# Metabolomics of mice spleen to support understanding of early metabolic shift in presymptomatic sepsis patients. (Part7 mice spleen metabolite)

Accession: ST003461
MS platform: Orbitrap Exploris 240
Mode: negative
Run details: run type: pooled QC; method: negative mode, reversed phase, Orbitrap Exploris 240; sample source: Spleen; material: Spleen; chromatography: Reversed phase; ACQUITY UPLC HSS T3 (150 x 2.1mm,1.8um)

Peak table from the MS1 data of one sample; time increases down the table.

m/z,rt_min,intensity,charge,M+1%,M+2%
200.933,0.91,7.7e4,-,-,-
205.936,0.91,7.5e4,-,-,-
92.920,0.91,7.4e4,-,-,-
155.910,0.91,6.9e4,-,-,-
210.885,0.91,6.8e4,-,-,-
189.858,0.91,6.8e4,-,-,-
285.909,0.91,6.7e4,-,-,-
163.929,0.91,6.6e4,-,-,-
248.887,0.91,6.5e4,-,-,-
209.927,0.91,6.5e4,-,-,-
142.947,0.91,6.2e4,-,-,-
237.930,0.91,6.0e4,-,-,-
103.920,0.91,5.8e4,-,-,-
207.919,0.91,5.7e4,-,-,-
223.902,0.93,1.7e5,-,-,-
91.912,0.93,1.2e5,-,-,-
169.907,0.93,9.0e4,-,-,-
246.965,0.93,8.1e4,-,-,-
498.785,0.93,7.8e4,-,-,-
220.909,0.93,7.8e4,-,-,-
151.897,0.93,5.6e4,-,-,-
87.925,0.93,5.5e4,-,-,-
199.899,0.94,2.7e5,-,-,-
153.913,0.94,2.2e5,-,-,-
123.902,0.94,2.0e5,-,-,-
133.907,0.94,1.5e5,-,-,-
275.919,0.94,8.3e4,-,-,-
162.839,0.95,2.8e5,-,-,-
170.871,0.95,2.4e5,-,-,-
164.836,0.95,9.3e4,-,-,-
183.848,0.95,6.7e4,-,-,-
125.899,0.95,6.6e4,-,-,-
157.872,0.96,4.4e5,-,-,-
134.988,0.96,3.6e5,-,-,-
136.863,0.96,2.9e5,-,-,-
136.910,0.96,2.9e5,-,-,-
336.859,0.96,2.6e5,-,-,-
256.955,0.96,1.6e5,-,-,-
162.983,0.96,1.3e5,-,-,-
159.869,0.96,1.1e5,-,-,-
150.983,0.96,1.0e5,-,-,-
152.978,0.96,8.2e4,-,-,-
193.877,0.96,6.0e4,-,-,-
258.916,0.96,5.7e4,-,-,-
138.860,0.96,5.5e4,-,-,-
146.935,0.97,6.8e4,-,-,-
219.845,0.98,1.9e5,-,-,-
275.880,0.98,6.6e4,-,-,-
210.950,0.98,6.0e4,-,-,-
248.904,0.99,1.2e5,-,-,-
303.913,0.99,8.6e4,-,-,-
597.152,0.99,8.2e4,2,53,-
117.936,1.00,7.7e4,-,-,-
402.917,1.01,4.2e5,1,29,28
386.939,1.01,3.0e5,1,40,30
302.874,1.01,2.9e5,1,11,107
233.931,1.01,2.5e5,-,-,-
312.903,1.01,2.2e5,-,-,-
294.880,1.01,2.2e5,1,19,48
418.891,1.01,1.9e5,1,29,34
306.869,1.01,1.9e5,-,-,-
320.886,1.01,1.8e5,-,-,-
314.900,1.01,1.6e5,-,-,-
236.930,1.01,1.6e5,-,-,-
434.867,1.01,1.5e5,1,22,27
275.906,1.01,1.5e5,-,-,-
289.949,1.01,1.2e5,-,-,-
178.949,1.01,1.1e5,-,-,-
532.874,1.01,1.1e5,-,-,-
260.919,1.01,9.8e4,-,-,-
102.989,1.01,8.7e4,-,-,-
316.898,1.01,8.5e4,-,-,-
548.848,1.01,8.0e4,1,32,-
340.946,1.01,7.9e4,-,-,-
312.917,1.01,7.9e4,1,23,-
273.193,1.01,7.8e4,-,-,-
274.879,1.01,7.7e4,-,-,-
110.943,1.01,7.6e4,-,-,-
262.930,1.01,7.1e4,-,-,-
244.964,1.01,6.9e4,-,-,-
161.926,1.01,6.7e4,-,-,-
100.914,1.01,6.5e4,-,-,-
325.881,1.01,6.2e4,-,-,-
317.887,1.01,6.1e4,-,-,-
86.994,1.01,5.9e4,-,-,-
276.914,1.01,5.8e4,-,-,-
302.913,1.01,5.8e4,-,-,-
179.936,1.03,2.4e5,-,-,-
180.862,1.03,9.9e4,-,-,-
144.904,1.03,8.7e4,-,-,-
154.933,1.03,8.5e4,-,-,-
276.876,1.03,7.6e4,-,-,-
138.869,1.03,5.9e4,-,-,-
566.625,1.03,5.8e4,-,-,-
278.874,1.03,5.7e4,-,-,-
102.911,1.03,5.6e4,-,-,-
188.894,1.03,5.5e4,-,-,-
170.833,1.04,2.7e5,-,-,-
136.872,1.04,2.1e5,-,-,-
134.875,1.04,1.8e5,-,-,-
